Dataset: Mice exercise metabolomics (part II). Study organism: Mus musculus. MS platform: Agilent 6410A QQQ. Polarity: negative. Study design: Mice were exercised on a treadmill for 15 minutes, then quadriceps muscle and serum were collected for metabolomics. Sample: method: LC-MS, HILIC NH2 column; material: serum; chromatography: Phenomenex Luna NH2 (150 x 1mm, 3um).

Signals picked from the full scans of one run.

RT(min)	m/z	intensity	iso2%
2.13	256.237	1.4e3	-
2.18	208.070	9.0e2	-
2.18	263.057	7.1e2	-
2.20	285.101	9.9e2	-
2.23	284.266	1.3e3	-
2.25	239.060	1.4e3	-
2.28	437.295	7.1e2	-
2.30	223.029	1.2e3	-
2.31	266.803	8.9e2	-
2.31	241.216	8.2e2	-
2.31	354.855	7.6e2	-
2.31	158.125	7.3e2	-
2.31	185.155	7.3e2	-
2.33	94.925	9.1e2	-
2.35	270.797	9.6e2	-
2.35	115.041	7.9e2	-
2.36	92.929	1.4e3	-
2.36	314.906	8.7e2	-
2.38	276.930	7.7e2	-
2.38	211.134	6.6e2	-
2.40	129.092	1.4e3	-
2.40	268.800	1.3e3	-
2.40	248.043	1.1e3	-
2.40	211.131	9.2e2	-
2.40	727.992	8.3e2	-
2.41	199.170	1.3e3	-
2.41	171.101	7.8e2	-
2.41	392.823	7.6e2	-
2.41	431.086	6.6e2	-
2.43	171.138	2.2e3	-
2.43	855.978	1.6e3	-
2.43	806.989	1.1e3	-
2.43	390.823	9.6e2	-
2.43	138.020	7.8e2	-
2.43	329.924	7.6e2	-
2.45	1033.987	1.3e3	-
2.45	198.954	1.2e3	-
2.45	116.929	1.1e3	-
2.45	1031.983	1.1e3	-
2.45	115.038	6.9e2	-
